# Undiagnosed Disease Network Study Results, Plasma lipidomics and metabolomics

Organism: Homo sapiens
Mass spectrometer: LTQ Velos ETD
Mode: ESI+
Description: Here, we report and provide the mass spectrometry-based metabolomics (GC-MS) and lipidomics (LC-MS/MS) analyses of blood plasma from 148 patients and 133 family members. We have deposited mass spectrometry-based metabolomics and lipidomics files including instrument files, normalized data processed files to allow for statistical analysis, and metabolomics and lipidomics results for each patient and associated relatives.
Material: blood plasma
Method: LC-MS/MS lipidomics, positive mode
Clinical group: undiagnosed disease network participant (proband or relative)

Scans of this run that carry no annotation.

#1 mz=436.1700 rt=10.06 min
#1 239.0759 100%
#2 237.0794 83%
#3 238.0803 29%
#4 163.0604 16%
#5 165.0568 7%

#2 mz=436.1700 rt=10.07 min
#1 387.0481 100%
#2 419.1619 20%
#3 239.0477 15%
#4 237.0358 13%
#5 238.0695 8%
#6 418.3907 7%
#7 386.1759 5%

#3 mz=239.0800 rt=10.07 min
#1 221.2033 100%
#2 132.9653 38%
#3 88.9780 33%
#4 181.0327 24%
#5 203.1569 16%
#6 122.8932 15%
#7 206.8689 10%
#8 113.1370 9%
#9 155.0892 9%
#10 198.0359 8%
#11 193.1318 8%
#12 196.9817 8%
#13 133.8628 7%
#14 167.0931 7%
#15 151.0998 6%
#16 97.0472 6%
#17 222.1020 6%
#18 179.1772 5%
#19 161.1127 4%
#20 104.0662 4%
#21 141.1359 4%
#22 86.0321 3%

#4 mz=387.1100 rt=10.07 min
#1 163.0605 100%
#2 165.0570 51%
#3 283.0484 28%
#4 301.0593 19%
#5 181.0710 18%
#6 164.0598 15%
#7 149.0449 10%
#8 183.0677 8%
#9 281.0512 6%
#10 151.0414 6%
#11 282.0518 5%
#12 387.1147 5%
#13 182.0708 4%
#14 299.0409 3%
#15 299.0646 3%
#16 237.0795 3%

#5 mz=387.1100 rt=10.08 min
#1 162.9470 100%
#2 164.9472 70%
#3 163.9565 29%
#4 282.9924 6%
#5 180.9948 6%
#6 183.0566 4%

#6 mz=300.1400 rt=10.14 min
#1 300.1437 100%
#2 282.2195 67%
#3 283.2111 62%
#4 168.1892 18%
#5 245.1320 11%
#6 226.1674 9%
#7 258.0852 9%
#8 223.0045 9%
#9 268.2522 8%
#10 241.9791 8%
#11 237.1462 8%
#12 137.1688 8%
#13 101.0829 8%
#14 211.2638 7%
#15 256.0200 7%
#16 272.2218 7%
#17 155.1053 6%
#18 227.2719 6%
#19 235.9680 5%
#20 254.1274 5%
#21 228.0921 4%
#22 191.0920 4%
#23 152.0849 4%
#24 212.0978 4%
#25 184.9407 4%
#26 149.0196 4%
#27 112.9451 3%
#28 276.9848 3%
#29 235.2655 3%
#30 138.0794 2%
#31 111.1172 2%
#32 184.0986 2%

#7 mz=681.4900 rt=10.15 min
#1 673.0452 100%
#2 546.9037 38%
#3 629.2229 11%
#4 355.8056 10%
#5 341.3792 9%
#6 650.8666 9%
#7 399.7819 8%
#8 377.7060 8%
#9 664.2219 8%
#10 385.4205 7%
#11 251.7457 6%
#12 229.7562 6%
#13 221.1841 6%
#14 538.1475 5%
#15 273.7514 5%
#16 333.7079 5%
#17 177.1603 5%
#18 353.2599 4%
#19 264.9879 4%
#20 295.6805 4%
#21 199.0548 3%
#22 309.3026 3%
#23 606.7575 3%
#24 651.4954 3%
#25 620.0206 3%
#26 421.7112 3%

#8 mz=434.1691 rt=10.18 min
#1 385.0228 100%
#2 236.9878 30%
#3 416.8601 27%
#4 384.1733 4%

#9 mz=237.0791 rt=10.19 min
#1 219.1154 100%
#2 104.0917 49%
#3 179.1164 16%
#4 163.1416 13%
#5 172.1054 11%
#6 201.2093 10%
#7 109.0013 7%
#8 205.1255 7%
#9 177.0199 6%
#10 173.0836 6%
#11 123.1085 6%
#12 105.0777 6%
#13 145.0443 5%
#14 174.9698 4%
#15 209.2647 4%

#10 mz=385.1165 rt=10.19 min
#1 163.0605 100%
#2 281.0512 23%
#3 181.0711 18%
#4 299.0616 16%
#5 149.0450 11%
#6 237.0796 5%
#7 297.0455 5%
#8 385.1192 3%

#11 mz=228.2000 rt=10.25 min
#1 193.1021 100%
#2 211.1177 97%
#3 175.0783 46%
#4 210.1452 17%
#5 97.0381 4%
#6 109.1172 3%

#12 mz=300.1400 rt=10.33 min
#1 283.0991 100%
#2 268.2546 36%
#3 282.1669 28%
#4 264.0198 24%
#5 241.0307 19%
#6 242.0666 14%
#7 240.1195 13%
#8 226.0867 11%
#9 211.1259 10%
#10 212.2044 10%
#11 257.1137 9%
#12 114.1014 7%
#13 270.0049 6%
#14 194.1573 6%
#15 239.0873 6%
#16 107.9581 5%
#17 186.0104 3%
